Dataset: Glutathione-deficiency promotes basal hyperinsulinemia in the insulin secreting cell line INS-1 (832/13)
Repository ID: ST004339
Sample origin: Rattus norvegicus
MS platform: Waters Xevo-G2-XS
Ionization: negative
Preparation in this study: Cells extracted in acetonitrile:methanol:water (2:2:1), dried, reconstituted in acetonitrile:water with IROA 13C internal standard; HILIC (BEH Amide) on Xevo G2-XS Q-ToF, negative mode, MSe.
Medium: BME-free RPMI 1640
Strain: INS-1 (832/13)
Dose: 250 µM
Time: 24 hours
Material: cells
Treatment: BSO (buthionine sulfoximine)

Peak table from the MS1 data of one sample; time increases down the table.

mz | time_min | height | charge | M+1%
264.067 | 0.49 | 4.9e4 | - | -
236.095 | 0.49 | 3.8e4 | - | -
274.126 | 0.49 | 3.8e4 | 2 | 20
241.054 | 0.49 | 3.6e4 | - | -
335.190 | 0.49 | 3.5e4 | - | -
387.034 | 0.49 | 3.3e4 | 1 | 20
793.514 | 0.49 | 2.4e4 | 1 | 38
449.293 | 0.49 | 2.3e4 | 1 | 25
196.994 | 0.49 | 2.3e4 | - | -
569.242 | 0.49 | 1.0e4 | 1 | 28
548.064 | 0.49 | 9.6e3 | - | -
791.501 | 0.49 | 7.7e3 | 1 | 40
278.937 | 0.49 | 5.2e3 | - | -
232.922 | 0.49 | 6.8e4 | 1 | 13
305.032 | 0.49 | 3.2e4 | 1 | 19
321.169 | 0.49 | 2.5e4 | - | -
119.015 | 0.49 | 1.6e4 | - | -
875.532 | 0.49 | 1.6e4 | 1 | 48
765.481 | 0.49 | 1.1e4 | 1 | 40
833.508 | 0.49 | 1.0e4 | - | -
396.217 | 0.49 | 9.7e3 | - | -
447.064 | 0.49 | 7.4e3 | - | -
413.221 | 0.49 | 7.3e3 | - | -
835.523 | 0.49 | 7.2e3 | - | -
593.298 | 0.49 | 5.6e3 | - | -
497.295 | 0.49 | 5.6e3 | - | -
233.153 | 0.50 | 7.4e4 | - | -
165.040 | 0.50 | 2.4e4 | - | -
807.493 | 0.50 | 2.2e4 | 1 | 45
873.518 | 0.50 | 1.5e4 | - | -
739.464 | 0.50 | 1.4e4 | 1 | 38
836.557 | 0.50 | 1.0e4 | 1 | 53
475.261 | 0.50 | 9.1e3 | - | -
737.452 | 0.50 | 7.9e3 | 1 | 39
399.219 | 0.50 | 6.4e3 | - | -
673.416 | 0.50 | 6.2e3 | - | -
365.022 | 0.50 | 6.5e4 | 1 | 14
208.097 | 0.50 | 4.0e4 | 1 | 14
677.403 | 0.50 | 3.5e4 | 1 | 35
227.038 | 0.50 | 3.5e4 | - | -
205.159 | 0.50 | 2.8e4 | - | -
404.149 | 0.50 | 2.2e4 | - | -
810.544 | 0.50 | 1.6e4 | 1 | 50
447.382 | 0.50 | 1.4e4 | - | -
445.368 | 0.50 | 1.4e4 | - | -
314.078 | 0.50 | 1.3e4 | - | -
392.042 | 0.50 | 1.3e4 | - | -
446.374 | 0.50 | 1.2e4 | - | -
779.464 | 0.50 | 1.2e4 | - | -
402.133 | 0.50 | 1.0e4 | - | -
171.979 | 0.50 | 1.0e4 | - | -
691.398 | 0.50 | 9.5e3 | - | -
838.572 | 0.50 | 8.0e3 | - | -
389.013 | 0.50 | 5.9e3 | - | -
693.391 | 0.50 | 5.7e3 | - | -
305.213 | 0.50 | 5.6e3 | - | -
224.138 | 0.50 | 5.2e3 | - | -
653.406 | 0.51 | 8.3e4 | 1 | 34
329.379 | 0.51 | 7.7e4 | - | -
221.153 | 0.51 | 6.3e4 | - | -
211.132 | 0.51 | 5.3e4 | - | -
388.355 | 0.51 | 3.8e4 | - | -
152.984 | 0.51 | 3.4e4 | - | -
645.388 | 0.51 | 3.3e4 | 1 | 29
727.445 | 0.51 | 2.8e4 | 1 | 40
812.561 | 0.51 | 2.3e4 | 1 | 51
786.544 | 0.51 | 2.2e4 | 1 | 48
373.045 | 0.51 | 2.1e4 | - | -
211.004 | 0.51 | 1.2e4 | - | -
461.361 | 0.51 | 9.0e3 | - | -
219.175 | 0.51 | 8.1e3 | - | -
709.429 | 0.51 | 7.0e3 | 1 | 51
781.473 | 0.51 | 5.6e3 | - | -
644.315 | 0.51 | 5.6e3 | - | -
617.358 | 0.52 | 6.8e4 | 1 | 27
84.949 | 0.52 | 6.4e4 | - | -
239.062 | 0.52 | 4.7e4 | - | -
854.573 | 0.52 | 2.2e4 | 1 | 49
852.557 | 0.52 | 1.8e4 | - | -
372.160 | 0.52 | 1.6e4 | - | -
361.180 | 0.52 | 9.8e3 | - | -
314.872 | 0.52 | 8.2e3 | - | -
225.147 | 0.52 | 7.8e3 | - | -
291.198 | 0.52 | 7.5e3 | - | -
612.328 | 0.52 | 6.6e3 | - | -
628.323 | 0.52 | 6.6e3 | - | -
357.148 | 0.52 | 6.6e3 | - | -
596.334 | 0.52 | 6.5e3 | - | -
637.327 | 0.52 | 5.9e3 | - | -
194.081 | 0.52 | 6.5e4 | - | -
149.009 | 0.52 | 4.7e4 | - | -
830.570 | 0.52 | 3.7e4 | 1 | 49
828.554 | 0.52 | 3.4e4 | 1 | 42
396.226 | 0.52 | 3.3e4 | 1 | 36
826.540 | 0.52 | 2.5e4 | 1 | 49
303.200 | 0.52 | 2.1e4 | 1 | 18
299.025 | 0.52 | 2.1e4 | - | -
434.264 | 0.52 | 1.5e4 | - | -
802.545 | 0.52 | 1.0e4 | 1 | 47
130.064 | 0.52 | 9.5e3 | - | -
181.991 | 0.52 | 9.3e3 | - | -
191.107 | 0.52 | 8.3e3 | - | -
139.005 | 0.52 | 8.0e3 | - | -
282.075 | 0.52 | 7.0e3 | - | -
824.523 | 0.52 | 5.6e3 | - | -
355.194 | 0.54 | 5.7e4 | 1 | 16
358.237 | 0.54 | 4.4e4 | - | -
463.273 | 0.54 | 4.0e4 | - | -
311.297 | 0.54 | 2.7e4 | - | -
495.245 | 0.54 | 2.4e4 | 1 | 35
481.295 | 0.54 | 2.1e4 | - | -
534.487 | 0.54 | 1.9e4 | - | -
359.164 | 0.54 | 1.9e4 | - | -
259.109 | 0.54 | 1.5e4 | - | -
689.410 | 0.54 | 1.2e4 | - | -
381.114 | 0.54 | 1.0e4 | - | -
349.143 | 0.54 | 1.0e4 | 1 | 27
395.242 | 0.54 | 9.5e3 | - | -
277.182 | 0.54 | 8.2e3 | - | -
270.077 | 0.54 | 6.1e3 | - | -
351.251 | 0.54 | 5.4e4 | - | -
365.266 | 0.54 | 5.2e4 | - | -
561.487 | 0.54 | 1.9e4 | - | -
367.358 | 0.54 | 1.7e4 | - | -
459.315 | 0.54 | 1.6e4 | 1 | 37
729.535 | 0.54 | 1.5e4 | 1 | 46
295.264 | 0.54 | 1.2e4 | 1 | 19
409.405 | 0.54 | 1.2e4 | - | -
151.983 | 0.54 | 1.1e4 | - | -
246.007 | 0.54 | 9.2e3 | - | -
134.046 | 0.54 | 8.3e3 | - | -
477.286 | 0.54 | 8.0e3 | 1 | 27
429.221 | 0.54 | 6.5e3 | - | -
413.199 | 0.54 | 6.4e3 | - | -
465.431 | 0.54 | 6.4e3 | - | -
256.525 | 0.55 | 4.9e4 | - | -
269.249 | 0.55 | 3.9e4 | - | -
206.028 | 0.55 | 3.1e4 | - | -
237.090 | 0.55 | 2.3e4 | - | -
207.138 | 0.55 | 2.2e4 | - | -
323.219 | 0.55 | 2.2e4 | 1 | 20
289.085 | 0.55 | 1.4e4 | - | -
124.990 | 0.55 | 1.3e4 | - | -
733.442 | 0.55 | 1.2e4 | 1 | 38
701.501 | 0.55 | 1.2e4 | - | -
483.311 | 0.55 | 1.1e4 | - | -
449.255 | 0.55 | 1.0e4 | 1 | 35
339.327 | 0.55 | 7.9e3 | - | -
181.025 | 0.55 | 6.7e3 | - | -
533.451 | 0.55 | 6.5e3 | - | -
401.233 | 0.55 | 6.1e3 | - | -
669.376 | 0.55 | 5.5e3 | 1 | 60
379.282 | 0.55 | 5.1e3 | - | -
211.097 | 0.55 | 6.4e4 | - | -
167.106 | 0.55 | 3.8e4 | - | -
435.241 | 0.55 | 3.5e4 | 1 | 26
431.283 | 0.55 | 2.4e4 | - | -
325.313 | 0.55 | 1.6e4 | 1 | 27
366.172 | 0.55 | 1.5e4 | - | -
319.226 | 0.55 | 1.1e4 | - | -
423.384 | 0.55 | 1.0e4 | 1 | 41
338.179 | 0.55 | 9.1e3 | - | -
125.096 | 0.55 | 8.0e3 | - | -
169.086 | 0.55 | 7.3e3 | - | -
188.986 | 0.55 | 7.3e3 | - | -
501.320 | 0.55 | 7.1e3 | - | -
598.396 | 0.55 | 6.2e3 | - | -
837.542 | 0.55 | 5.7e3 | - | -
225.006 | 0.55 | 5.5e3 | - | -
667.535 | 0.55 | 5.5e3 | - | -
511.355 | 0.56 | 3.2e4 | 1 | 28
149.009 | 0.56 | 3.2e4 | - | -
615.350 | 0.56 | 3.1e4 | 1 | 35
154.063 | 0.56 | 2.6e4 | - | -
705.409 | 0.56 | 2.3e4 | 1 | 34
433.214 | 0.56 | 2.2e4 | - | -
279.231 | 0.56 | 1.6e4 | 1 | 17
300.087 | 0.56 | 1.4e4 | - | -
811.526 | 0.56 | 1.3e4 | 1 | 47
253.217 | 0.56 | 1.1e4 | - | -
397.107 | 0.56 | 1.0e4 | - | -
182.058 | 0.56 | 9.4e3 | - | -
272.096 | 0.56 | 8.7e3 | - | -
797.511 | 0.56 | 7.5e3 | 1 | 45
725.378 | 0.56 | 5.5e3 | - | -
151.111 | 0.56 | 5.7e4 | 1 | 10
165.040 | 0.56 | 4.8e4 | - | -
467.210 | 0.56 | 3.9e4 | 1 | 31
615.356 | 0.56 | 3.5e4 | 1 | 31
457.249 | 0.56 | 1.7e4 | 1 | 29
269.128 | 0.56 | 1.3e4 | - | -
381.336 | 0.56 | 1.1e4 | - | -
593.159 | 0.56 | 8.2e3 | 1 | 47
398.138 | 0.56 | 6.7e3 | - | -
777.466 | 0.56 | 6.3e3 | - | -
439.238 | 0.56 | 6.1e3 | - | -
176.927 | 0.56 | 5.4e3 | - | -
467.215 | 0.57 | 3.9e4 | 1 | 30
661.555 | 0.57 | 2.9e4 | 1 | 35
196.025 | 0.57 | 2.6e4 | - | -
653.302 | 0.57 | 1.6e4 | 1 | 34
251.201 | 0.57 | 1.2e4 | - | -
193.086 | 0.57 | 9.7e3 | - | -
317.247 | 0.57 | 7.8e3 | - | -
194.938 | 0.57 | 7.6e3 | - | -
153.017 | 0.57 | 5.7e3 | - | -
659.542 | 0.57 | 8.3e4 | 1 | 43
138.019 | 0.57 | 5.3e4 | - | -
144.045 | 0.57 | 5.1e4 | 1 | 10
154.946 | 0.57 | 3.9e4 | - | -
313.149 | 0.57 | 3.5e4 | - | -
172.957 | 0.57 | 3.0e4 | - | -
136.016 | 0.57 | 2.1e4 | - | -
105.016 | 0.57 | 1.4e4 | - | -
178.033 | 0.57 | 8.0e3 | - | -
74.989 | 0.57 | 5.3e3 | - | -
1024.708 | 0.57 | 5.2e3 | 1 | 71
613.338 | 0.58 | 4.1e4 | - | -
415.250 | 0.58 | 3.8e4 | - | -
429.079 | 0.58 | 3.7e4 | - | -
135.043 | 0.58 | 2.3e4 | - | -
76.969 | 0.58 | 1.6e4 | - | -
493.229 | 0.58 | 1.5e4 | - | -
196.994 | 0.58 | 1.4e4 | - | -
209.989 | 0.58 | 1.3e4 | - | -
119.015 | 0.58 | 1.0e4 | - | -
749.438 | 0.58 | 9.8e3 | - | -
202.052 | 0.58 | 8.1e3 | - | -
409.268 | 0.58 | 7.5e3 | - | -
143.049 | 0.58 | 7.0e3 | - | -
353.196 | 0.58 | 6.8e3 | - | -
423.264 | 0.58 | 6.8e3 | - | -
214.913 | 0.58 | 6.7e3 | - | -
321.145 | 0.58 | 6.6e3 | - | -
769.481 | 0.58 | 5.5e3 | - | -
185.154 | 0.58 | 4.0e4 | 1 | 10
94.980 | 0.58 | 2.9e4 | - | -
469.308 | 0.58 | 2.6e4 | - | -
119.975 | 0.58 | 1.8e4 | - | -
150.001 | 0.58 | 1.8e4 | - | -
501.133 | 0.58 | 1.3e4 | 1 | 38
223.026 | 0.58 | 1.1e4 | - | -
256.962 | 0.58 | 9.6e3 | - | -
474.359 | 0.59 | 6.3e4 | 1 | 23
110.975 | 0.59 | 2.5e4 | - | -
226.098 | 0.59 | 2.5e4 | - | -
470.326 | 0.59 | 2.3e4 | - | -
464.280 | 0.59 | 1.9e4 | - | -
499.308 | 0.59 | 1.8e4 | - | -
440.281 | 0.59 | 1.7e4 | 1 | 29
305.082 | 0.59 | 1.7e4 | - | -
369.165 | 0.59 | 1.7e4 | - | -
466.296 | 0.59 | 1.6e4 | - | -
462.265 | 0.59 | 1.6e4 | - | -
271.225 | 0.59 | 1.3e4 | - | -
1042.716 | 0.59 | 8.7e3 | - | -
1040.697 | 0.59 | 7.5e3 | - | -
183.137 | 0.59 | 6.8e3 | - | -
461.249 | 0.59 | 5.9e3 | - | -
304.235 | 0.59 | 5.6e3 | - | -
188.038 | 0.60 | 6.3e4 | 1 | 7
410.235 | 0.60 | 5.0e4 | 1 | 24
249.151 | 0.60 | 4.0e4 | - | -
434.235 | 0.60 | 3.7e4 | - | -
417.284 | 0.60 | 2.1e4 | - | -
412.251 | 0.60 | 1.5e4 | - | -
541.321 | 0.60 | 1.5e4 | - | -
687.339 | 0.60 | 1.4e4 | 1 | 41
414.268 | 0.60 | 1.1e4 | - | -
333.170 | 0.60 | 8.3e3 | - | -
438.267 | 0.60 | 6.9e3 | - | -
332.673 | 0.60 | 6.5e3 | - | -
402.268 | 0.60 | 6.1e3 | - | -
218.097 | 0.60 | 2.9e4 | - | -
665.355 | 0.60 | 2.1e4 | 1 | 36
367.357 | 0.60 | 1.9e4 | - | -
146.964 | 0.60 | 1.5e4 | - | -
404.284 | 0.60 | 7.8e3 | - | -
427.262 | 0.60 | 7.7e3 | - | -
651.338 | 0.60 | 7.6e3 | - | -
645.326 | 0.60 | 6.8e3 | - | -
361.310 | 0.60 | 6.6e3 | - | -
318.149 | 0.60 | 6.1e3 | - | -
424.171 | 0.60 | 6.1e3 | - | -
357.279 | 0.61 | 8.0e4 | 1 | 20
337.309 | 0.61 | 6.7e4 | 1 | 20
333.279 | 0.61 | 4.8e4 | 1 | 18
386.235 | 0.61 | 2.8e4 | - | -
339.327 | 0.61 | 2.8e4 | - | -
950.485 | 0.61 | 2.7e4 | 1 | 48
359.294 | 0.61 | 2.3e4 | - | -
335.294 | 0.61 | 1.8e4 | - | -
926.483 | 0.61 | 1.5e4 | 1 | 54
928.494 | 0.61 | 1.2e4 | 1 | 48
376.250 | 0.61 | 1.1e4 | - | -
223.133 | 0.61 | 8.9e3 | - | -
902.483 | 0.61 | 7.7e3 | 1 | 50
865.803 | 0.61 | 8.0e4 | - | -
841.799 | 0.61 | 3.7e4 | - | -
820.044 | 0.61 | 3.7e4 | - | -
857.536 | 0.61 | 3.0e4 | 1 | 47
904.497 | 0.61 | 2.8e4 | 1 | 43
228.069 | 0.61 | 2.3e4 | - | -
843.811 | 0.61 | 2.1e4 | - | -
866.044 | 0.61 | 2.1e4 | - | -
817.795 | 0.61 | 1.9e4 | - | -
820.816 | 0.61 | 1.7e4 | 1 | 50
819.662 | 0.61 | 1.5e4 | - | -
468.219 | 0.61 | 1.1e4 | - | -
855.520 | 0.61 | 8.2e3 | 1 | 61
319.264 | 0.61 | 7.7e3 | - | -
830.510 | 0.61 | 6.4e3 | - | -
473.282 | 0.61 | 6.3e3 | - | -
285.441 | 0.62 | 6.0e4 | - | -
299.202 | 0.62 | 5.5e4 | 1 | 15
609.488 | 0.62 | 4.9e4 | 1 | 32
295.263 | 0.62 | 3.0e4 | 1 | 17
607.470 | 0.62 | 2.6e4 | 1 | 41
631.470 | 0.62 | 2.4e4 | 1 | 39
467.262 | 0.62 | 1.7e4 | - | -
297.280 | 0.62 | 1.6e4 | - | -
635.501 | 0.62 | 1.5e4 | 1 | 40
653.459 | 0.62 | 1.5e4 | - | -
280.540 | 0.62 | 9.4e3 | - | -
1171.755 | 0.62 | 9.3e3 | 1 | 66
1169.745 | 0.62 | 9.2e3 | - | -
407.349 | 0.62 | 9.1e3 | - | -
1125.774 | 0.62 | 8.0e3 | - | -
442.237 | 0.62 | 7.6e3 | - | -
1147.757 | 0.62 | 7.2e3 | 1 | 62
613.517 | 0.62 | 7.0e3 | - | -
663.404 | 0.62 | 6.9e3 | - | -
835.551 | 0.62 | 6.4e3 | - | -
661.517 | 0.62 | 6.2e3 | - | -
443.244 | 0.62 | 5.5e3 | - | -
633.486 | 0.62 | 4.2e4 | 1 | 40
609.483 | 0.62 | 3.9e4 | 1 | 40
583.471 | 0.62 | 3.8e4 | 1 | 37
351.251 | 0.62 | 3.6e4 | 1 | 21
368.241 | 0.62 | 3.1e4 | - | -
605.456 | 0.62 | 2.1e4 | 1 | 35
393.227 | 0.62 | 1.8e4 | - | -
629.456 | 0.62 | 1.7e4 | - | -
366.225 | 0.62 | 1.5e4 | 1 | 36
412.210 | 0.62 | 1.3e4 | 1 | 39
364.214 | 0.62 | 9.5e3 | - | -
471.211 | 0.62 | 6.7e3 | - | -
291.233 | 0.62 | 6.5e3 | - | -
891.739 | 0.62 | 5.3e3 | - | -
603.439 | 0.62 | 5.1e3 | - | -
278.220 | 0.63 | 6.4e4 | - | -
180.033 | 0.63 | 2.9e4 | - | -
581.454 | 0.63 | 2.5e4 | 1 | 37
349.235 | 0.63 | 1.9e4 | 1 | 21
347.220 | 0.63 | 1.3e4 | - | -
361.229 | 0.63 | 6.6e3 | - | -
371.216 | 0.63 | 6.3e3 | - | -
164.016 | 0.63 | 6.2e3 | - | -
436.296 | 0.63 | 6.1e3 | - | -
559.469 | 0.63 | 7.7e4 | 1 | 29
579.440 | 0.63 | 5.3e3 | 1 | 40
93.033 | 0.64 | 4.1e4 | - | -
360.221 | 0.64 | 2.2e4 | - | -
1145.742 | 0.64 | 6.6e3 | - | -
839.709 | 0.64 | 5.4e3 | - | -
557.455 | 0.65 | 5.7e4 | 1 | 33
348.221 | 0.65 | 1.2e4 | - | -
303.044 | 0.65 | 6.5e3 | - | -
171.012 | 0.65 | 5.2e4 | 1 | 8
841.800 | 0.65 | 2.3e4 | - | -
174.023 | 0.65 | 1.2e4 | - | -
843.810 | 0.65 | 1.1e4 | - | -
156.995 | 0.65 | 5.4e3 | - | -
839.490 | 0.66 | 3.7e4 | - | -
340.208 | 0.66 | 3.1e4 | - | -
253.504 | 0.66 | 2.1e4 | - | -
555.440 | 0.66 | 1.9e4 | 1 | 35
1143.729 | 0.66 | 7.8e3 | 1 | 61
547.469 | 0.66 | 7.3e3 | 1 | 40
1123.759 | 0.66 | 7.3e3 | 1 | 55
1122.740 | 0.66 | 5.5e3 | - | -
256.525 | 0.66 | 7.4e4 | - | -
323.219 | 0.66 | 7.1e4 | 1 | 15
337.234 | 0.66 | 3.2e4 | 1 | 20
531.438 | 0.66 | 3.2e4 | 1 | 32
200.012 | 0.66 | 1.2e4 | - | -
811.679 | 0.66 | 1.0e4 | 1 | 55
601.443 | 0.66 | 8.1e3 | 1 | 38
549.427 | 0.66 | 8.0e3 | 1 | 30
233.013 | 0.66 | 6.8e3 | - | -
151.039 | 0.66 | 6.1e3 | - | -
239.201 | 0.67 | 5.1e4 | 1 | 13
249.032 | 0.67 | 3.7e4 | 1 | 14
1097.742 | 0.67 | 2.8e4 | 1 | 60
519.438 | 0.67 | 1.6e4 | 1 | 29
483.167 | 0.67 | 1.3e4 | - | -
193.089 | 0.67 | 1.1e4 | - | -
1095.724 | 0.67 | 1.0e4 | 1 | 67
1119.730 | 0.67 | 8.7e3 | 1 | 71
505.422 | 0.67 | 6.6e4 | 1 | 27
